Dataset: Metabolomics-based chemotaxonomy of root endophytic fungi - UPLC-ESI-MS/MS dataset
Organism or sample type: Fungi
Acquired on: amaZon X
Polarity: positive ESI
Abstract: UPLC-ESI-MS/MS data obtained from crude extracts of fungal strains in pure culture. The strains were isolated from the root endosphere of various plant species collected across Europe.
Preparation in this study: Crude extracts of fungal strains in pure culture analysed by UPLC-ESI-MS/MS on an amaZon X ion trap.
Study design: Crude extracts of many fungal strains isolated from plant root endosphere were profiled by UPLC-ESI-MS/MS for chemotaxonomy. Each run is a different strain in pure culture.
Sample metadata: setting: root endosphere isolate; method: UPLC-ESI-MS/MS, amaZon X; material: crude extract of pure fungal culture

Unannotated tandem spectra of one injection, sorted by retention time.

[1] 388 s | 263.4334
203.071 100
245.086 87
147.080 36
175.058 27
217.084 22
189.086 18
235.089 15
133.102 14
227.055 13
131.089 11
165.026 10
246.072 10
157.046 9
135.102 9

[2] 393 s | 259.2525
187.039 100
216.989 54
242.084 36
213.022 30
188.112 16
197.052 13
133.178 12
233.115 11
200.959 11
128.125 9
189.083 6
143.896 5
244.017 4

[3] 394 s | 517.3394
259.000 100
260.015 17
498.996 13
480.996 8
203.001 6
430.987 6
471.044 5
500.020 5
452.963 4
439.104 4
230.991 4
472.050 3
482.009 3
457.050 3

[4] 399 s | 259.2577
187.074 100
189.011 16
241.130 10
157.113 9
217.027 5
217.866 4
231.078 4
213.058 4
184.959 4
188.129 3

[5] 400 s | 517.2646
258.980 100
499.026 29
260.000 14
471.030 12
500.025 11
457.019 10
431.030 10
319.114 10
501.079 9
498.045 7
453.055 7
203.024 6
474.917 6
469.991 6

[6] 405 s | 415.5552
302.104 100
312.123 69
303.100 21
313.094 16
238.141 14
199.098 12
330.152 9
358.169 9
217.078 6
171.118 3
397.170 3

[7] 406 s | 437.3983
401.143 100
402.165 23
419.137 11
380.127 8
409.168 7
211.035 7
323.113 4
420.216 3

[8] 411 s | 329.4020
311.147 100
293.179 58
187.136 19
312.170 18
189.164 17
119.082 14
273.107 13
275.152 12
147.138 11
294.082 10
287.171 10
251.109 9
221.027 9
185.027 9

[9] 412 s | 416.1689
304.101 100
302.075 24
312.127 12
219.071 11
134.096 8
360.153 6
238.110 5
314.127 5
303.113 3
199.138 3
256.104 3

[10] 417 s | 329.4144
311.151 100
293.127 45
273.096 23
312.138 22
187.150 15
255.093 14
147.080 14
247.084 12
189.089 12
251.126 12
283.165 10
269.113 9
145.104 9
294.108 8

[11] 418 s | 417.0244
304.089 100
302.129 36
312.118 23
305.078 16
219.047 11
303.109 8
238.104 7
199.091 6
313.146 5
134.128 5
360.016 3
358.179 3
256.189 3
399.224 3

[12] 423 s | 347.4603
329.157 100
330.175 24
311.160 11
312.129 4

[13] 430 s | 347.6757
329.165 100
330.168 25
328.163 17
302.147 15
311.153 11
221.091 10
331.206 8
203.077 6
251.153 6
185.046 4
189.193 4
287.094 4
295.181 4
293.090 3

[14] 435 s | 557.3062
307.021 100
540.973 57
308.012 21
513.011 9
539.014 6
530.995 6
511.096 5
555.182 4
494.992 4

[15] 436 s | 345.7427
327.150 100
287.127 71
309.124 45
329.141 41
328.146 28
145.107 17
291.130 16
299.102 14
288.108 14
187.125 12
311.166 11
269.137 10
312.156 9
251.182 8

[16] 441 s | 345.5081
327.157 100
309.173 52
287.131 51
328.149 33
291.142 15
299.134 14
310.146 13
281.172 12
145.103 11
288.124 10
187.168 9
203.184 9
147.061 8
312.136 7

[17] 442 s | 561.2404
515.024 100
542.983 99
525.024 97
497.044 50
340.965 48
501.004 34
516.065 31
526.013 28
543.977 26
517.019 23
498.052 20
489.095 19
502.040 13
313.002 12

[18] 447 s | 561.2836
543.016 100
525.017 68
515.046 62
517.038 46
497.048 36
340.971 30
543.977 30
545.009 21
501.045 21
499.027 18
498.035 18
516.020 17
526.008 17
518.095 15

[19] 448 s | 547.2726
274.992 100
273.010 35
529.046 16
276.009 15
217.054 14
461.016 12
468.977 7
497.975 6
459.052 5
510.999 5
257.045 5
229.043 4
501.024 4
485.000 4

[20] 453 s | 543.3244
245.020 100
299.011 77
515.033 37
525.011 33
203.035 27
296.992 20
175.060 15
246.015 14
525.989 13
516.023 12
300.019 11
497.006 8
469.051 5
483.025 5

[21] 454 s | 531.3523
258.994 100
272.988 38
217.033 15
260.006 14
485.045 11
445.057 9
467.036 8
512.993 8
273.979 5
446.103 5
315.020 5
513.976 4
486.049 3
443.009 3

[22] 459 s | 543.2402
244.998 100
298.987 96
525.035 55
515.029 45
296.963 28
203.006 27
175.020 20
516.015 17
299.985 13
246.019 11
525.992 11
524.023 8
468.894 7
497.011 7

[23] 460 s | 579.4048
497.006 100
499.022 46
219.045 41
354.992 39
259.026 35
498.007 35
481.022 28
514.997 23
560.974 21
542.992 20
310.991 18
524.982 17
453.085 13
543.999 13

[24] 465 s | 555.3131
527.044 100
528.003 30
437.032 17
483.078 16
469.043 15
451.054 12
511.050 12
528.981 9
513.018 8
512.071 8
441.067 7
484.069 6
438.100 5
539.972 5

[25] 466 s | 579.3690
497.023 100
543.014 82
560.999 63
218.991 44
515.035 43
524.930 43
499.127 40
259.013 36
498.046 34
354.987 30
533.004 28
501.031 27
471.080 26
453.020 22

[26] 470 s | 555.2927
527.009 100
527.968 28
469.046 15
483.047 13
511.022 13
436.989 10
451.025 8
513.028 5
528.994 5
512.042 4
470.046 4
437.967 4
484.099 4
441.054 3

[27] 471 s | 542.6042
522.997 100
523.992 38
245.023 15
299.001 15
497.032 13
524.994 13
540.963 8
514.987 7
497.974 6
203.001 5
526.047 4
296.973 4

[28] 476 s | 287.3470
165.043 100
209.149 33
241.090 26
255.103 25
139.096 20
205.041 19
227.088 19
211.075 17
231.067 15
133.123 14
183.099 14
243.119 13
269.067 13
155.087 12

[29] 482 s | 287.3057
165.018 100
209.111 26
241.111 26
255.140 20
237.078 18
231.049 17
139.039 17
211.107 15
205.029 14
166.047 13
133.088 12
227.109 11
219.086 10
269.106 10

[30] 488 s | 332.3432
304.154 100
314.161 67
277.098 30
181.999 27
305.141 26
289.028 19
210.040 14
315.148 14
286.167 13
180.023 13
154.019 12
259.017 12
276.113 11
135.152 10

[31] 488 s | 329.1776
311.146 100
293.195 65
247.085 22
312.185 22
255.087 22
273.081 21
189.150 17
187.106 17
201.133 15
251.168 14
145.071 14
221.084 12
147.058 11
211.108 11

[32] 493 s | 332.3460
304.162 100
314.144 66
181.986 39
277.060 26
305.187 20
289.148 17
278.072 13
210.049 13
286.134 11
135.137 11
180.042 10
154.030 10
198.039 9
262.168 9

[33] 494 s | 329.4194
311.167 100
293.112 63
187.130 35
189.145 21
312.130 19
145.113 19
147.107 18
247.102 18
251.129 17
273.098 15
201.133 13
123.054 11
265.130 11
294.165 10

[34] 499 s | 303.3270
248.065 100
163.090 89
181.020 80
259.079 59
257.067 32
225.124 28
247.080 27
154.995 26
189.043 24
253.046 23
229.118 22
191.119 18
249.082 16
207.020 16

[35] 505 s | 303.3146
248.075 100
163.113 60
181.018 46
259.119 34
257.094 29
155.007 28
285.064 21
249.062 19
253.074 19
225.031 18
247.026 18
189.028 15
207.049 11
121.103 11

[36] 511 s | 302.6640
257.121 100
248.031 59
196.986 52
163.067 46
178.964 43
283.113 41
246.087 38
181.032 35
229.188 28
155.096 26
171.005 22
201.044 21
245.077 19
189.088 16

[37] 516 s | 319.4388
301.131 100
302.102 20

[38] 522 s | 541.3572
499.028 100
513.003 78
499.989 31
513.998 26
485.034 25
525.976 18
486.038 9
498.041 7
515.010 6
500.987 6
526.986 4
522.967 4

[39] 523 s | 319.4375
301.117 100
302.096 16

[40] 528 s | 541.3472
499.014 100
513.016 85
500.029 30
513.970 25
485.037 24
525.971 11
498.004 8
486.009 5
515.007 5
523.014 5
501.050 4
525.019 4
471.040 4
470.037 3

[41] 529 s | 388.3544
360.177 100
342.191 35
361.176 21
343.167 7
208.067 6
370.149 5
243.081 3
289.131 3

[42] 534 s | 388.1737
360.203 100
368.233 48
342.188 46
361.162 23
369.173 9
208.091 7
343.110 6
165.991 4
370.076 4
194.010 4
371.112 3

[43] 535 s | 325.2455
318.772 100
204.089 86
216.041 80
306.870 50
307.054 45
297.166 27
279.116 25
243.030 24
203.113 24
281.115 21
212.116 20
305.209 20
293.141 19
130.991 17

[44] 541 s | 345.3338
327.161 100
301.166 36
295.135 32
313.202 21
328.135 16
191.153 10
189.182 7
296.180 6
235.047 6
277.151 5
302.124 5
152.946 4
253.098 4
237.154 3

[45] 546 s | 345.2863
327.158 100
325.185 37
311.179 37
295.217 35
301.156 26
313.157 22
328.132 18
309.138 14
253.105 11
326.175 11
237.141 11
201.132 10
294.134 10
235.109 10

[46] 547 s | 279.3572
149.097 100
129.036 91
177.008 22
111.073 14
240.084 4
121.067 4
211.108 4
193.120 3
259.187 3

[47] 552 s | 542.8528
525.032 100
499.008 42
525.998 32
513.017 29
524.064 20
523.047 14
514.045 14
500.003 12
485.049 12
527.009 9
486.087 6

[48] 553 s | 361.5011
311.159 100
343.175 85
325.168 60
329.133 36
283.139 24
293.153 22
201.076 18
326.304 15
312.146 14
344.185 13
301.174 13
187.122 11
189.138 10
330.106 8

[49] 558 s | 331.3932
313.190 100
295.171 58
314.180 17
189.134 17
296.162 12
277.168 9
191.125 7
253.151 6
221.070 6
203.139 5
239.117 5
223.064 4
187.178 4
267.225 4

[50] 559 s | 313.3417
295.149 100
267.159 27
253.135 20
189.146 18
296.111 15
277.159 15
271.155 14
239.132 11
187.127 11
268.163 10
161.106 9
125.002 9
255.076 8
254.074 8

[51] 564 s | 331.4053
313.177 100
295.171 47
314.177 18
189.153 11
296.181 11
191.120 5
277.156 5
253.159 4
187.134 4
147.100 4
221.044 4
267.182 3
161.054 3
223.135 3

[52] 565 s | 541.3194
499.002 100
512.976 98
514.004 24
499.968 24
485.015 21
525.023 17
507.009 10
486.019 10
522.972 9
526.006 9
515.052 7
497.969 6
524.020 5
469.077 5

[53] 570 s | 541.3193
498.997 100
513.017 95
524.992 53
485.053 33
499.996 30
523.045 25
513.995 24
506.999 23
524.047 17
525.923 13
497.048 11
498.019 11
486.048 10
527.019 7

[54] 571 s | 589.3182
571.065 100
572.075 35
557.047 12
573.035 7
570.126 5
557.999 5
287.003 4
243.039 4
561.106 4
553.241 3

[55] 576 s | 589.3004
571.051 100
572.066 43
557.038 14
527.145 13
573.068 12
287.090 12
570.118 12
298.998 6
543.006 6
558.085 5
511.195 4
528.067 4
283.084 4
544.092 3

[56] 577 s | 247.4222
125.026 100
192.075 89
175.158 85
211.053 60
217.090 52
205.047 46
135.041 43
176.972 41
149.188 38
229.143 35
165.016 34
109.053 33
169.088 28
185.059 27

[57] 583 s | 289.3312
219.082 100
271.074 33
191.096 32
201.078 25
167.028 25
265.063 21
233.042 21
221.084 19
149.128 19
253.056 16
243.120 14
159.098 13
207.036 12
247.065 12

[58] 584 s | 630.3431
522.052 100
575.063 56
602.080 49
523.047 34
576.088 28
510.104 17
481.055 15
561.118 14
603.040 13
482.030 12
496.050 12
612.160 10
562.134 10
536.048 10

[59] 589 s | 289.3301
219.069 100
271.102 45
233.069 42
191.139 32
201.112 29
265.064 25
167.046 20
243.053 19
253.091 19
221.066 18
229.047 16
225.073 15
135.116 15
149.130 15

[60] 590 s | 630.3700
602.100 100
522.062 76
575.073 68
576.067 37
510.094 35
523.033 34
496.028 32
603.092 29
561.102 21
574.150 20
613.180 17
536.094 14
481.054 13
612.064 12

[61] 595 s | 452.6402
341.093 100
342.102 23
289.089 13

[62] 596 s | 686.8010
668.394 100
669.315 56
670.306 13
396.313 6
385.271 4
397.226 4

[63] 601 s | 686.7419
668.352 100
669.313 59
670.329 14
396.297 13
385.232 8
397.183 7
426.217 5
341.118 5
367.180 4

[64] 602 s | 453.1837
341.067 100
342.125 19
289.069 17
343.110 5

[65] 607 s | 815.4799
797.145 100
798.062 81
524.105 52
506.105 23
507.095 18
525.120 17
779.110 14
796.151 11
780.118 10
799.090 7
795.205 5
509.027 3

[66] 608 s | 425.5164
267.152 100
244.072 93
285.128 84
245.105 65
407.228 60
243.091 54
209.096 50
286.124 23
187.062 21
227.149 20
389.259 20
249.142 19
409.226 19
268.094 17

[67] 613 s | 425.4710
315.050 100
355.042 83
327.039 61
383.059 33
398.063 23
407.219 22
244.087 17
267.158 17
285.161 15
411.068 15
245.146 15
314.026 13
209.088 11
243.116 10

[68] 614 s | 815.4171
797.119 100
524.043 81
798.091 69
522.995 30
525.055 23
506.116 18
541.022 16
796.111 14
507.087 13
542.003 13
795.170 11
779.103 11
511.062 7
556.950 7

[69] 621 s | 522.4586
184.022 100
504.323 93
505.314 24
184.973 5
506.289 3

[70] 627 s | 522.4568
184.005 100
504.315 93
505.266 27
503.214 9
185.019 5
506.265 5
461.149 5
410.161 4
463.109 3
327.024 3

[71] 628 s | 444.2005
426.089 100
427.097 30
425.264 22
407.190 6
424.346 5
363.280 4

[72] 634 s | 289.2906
219.073 100
167.043 79
135.135 77
139.067 73
155.076 66
191.101 52
195.032 50
221.097 49
271.151 48
233.062 39
201.093 37
141.056 31
211.110 30
149.120 30

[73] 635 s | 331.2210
313.158 100
295.184 56
314.208 22
189.172 15
296.190 13
191.114 10
277.167 8
221.085 6
187.085 6
201.115 6
185.143 6
267.124 6
203.115 5
223.159 5

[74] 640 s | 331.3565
313.164 100
295.181 63
314.124 18
189.127 15
296.200 12
277.151 9
191.107 8
221.074 6
267.220 6
187.124 5
257.076 5
223.125 5
253.117 5
203.120 4

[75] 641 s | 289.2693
219.044 100
269.115 49
271.070 48
233.049 48
201.077 38
229.038 36
167.059 30
221.095 27
247.009 24
191.056 24
253.044 21
139.013 20
149.048 19
195.012 18

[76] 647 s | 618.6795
303.089 100
599.122 44
499.336 39
601.204 32
285.097 31
301.104 31
319.091 29
300.216 29
583.171 28
600.175 25
282.302 25
320.139 20
329.176 18
191.071 17

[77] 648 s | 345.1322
327.175 100
295.181 90
313.184 52
328.197 23
296.191 20
237.090 19
191.159 19
267.165 18
277.138 17
253.085 17
187.134 15
189.125 14
201.121 11
235.058 10

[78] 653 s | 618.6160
599.155 100
601.165 82
303.136 63
600.195 55
319.149 48
282.302 43
285.166 27
581.121 27
300.205 26
583.137 26
283.243 23
329.150 23
301.078 18
602.152 17

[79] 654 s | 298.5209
281.256 100
279.743 50
271.144 42
243.033 37
253.210 37
279.085 35
280.122 33
159.147 27
133.085 25
113.085 17
218.146 16
263.085 12
236.212 11
279.298 9

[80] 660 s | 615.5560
453.078 100
597.148 84
479.089 45
598.142 26
201.102 22
454.074 21
533.093 21
579.149 20
393.112 20
573.140 19
480.079 18
599.123 15
421.060 13
435.076 13

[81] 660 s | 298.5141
280.243 100
279.083 61
229.022 40
127.114 32
256.147 24
147.053 24
125.084 18
233.147 18
180.015 18
234.188 17
148.053 16
243.145 15
151.084 15
253.053 14

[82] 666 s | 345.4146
327.204 100
295.164 94
313.168 57
296.191 24
189.144 23
328.188 22
277.173 20
191.158 18
237.135 17
285.199 14
253.167 12
314.164 10
201.100 10
309.154 10

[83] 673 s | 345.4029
295.123 100
327.193 92
313.109 53
191.130 34
328.223 29
277.142 26
296.193 24
189.097 18
187.136 16
314.167 16
237.142 12
278.156 10
267.243 10
201.207 10

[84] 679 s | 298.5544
270.256 100
282.305 52
269.209 30
201.178 22
251.115 10

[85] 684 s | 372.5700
300.261 100
116.134 81
282.239 38
354.337 35
301.285 25
355.340 11
283.247 10
117.128 8
336.278 7
265.224 6
337.356 4

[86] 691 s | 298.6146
253.115 100
270.214 60
280.897 50
213.116 49
135.178 47
282.306 37
198.928 32
282.116 30
268.210 26
279.897 26
279.209 24
109.145 16
125.053 14
198.022 14

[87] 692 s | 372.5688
300.256 100
116.143 68
282.290 41
354.310 32
301.230 13
336.325 12
117.134 10
355.306 8
283.200 7

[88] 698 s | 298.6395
208.990 100
204.897 86
243.959 60
133.147 40
282.338 39
239.053 38
151.026 34
282.086 32
180.180 31
264.177 21
214.959 21
179.990 20
148.958 20
279.747 19

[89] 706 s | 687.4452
668.314 100
669.344 61
354.197 53
659.271 44
615.292 35
643.359 22
326.179 17
355.232 14
616.308 14
670.385 13
397.210 11
531.207 11
640.308 10
533.252 10

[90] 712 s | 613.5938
597.283 100
325.129 94
596.329 51
595.209 43
587.299 31
327.023 30
594.179 29
598.382 26
326.131 25
328.132 24
355.144 24
489.144 23
297.049 22
415.232 20

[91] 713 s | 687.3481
668.336 100
669.338 53
531.283 35
670.342 15
643.286 14
532.279 13
600.273 13
659.287 9
325.082 8
615.359 7
667.340 7
354.179 7
657.164 6
599.256 6
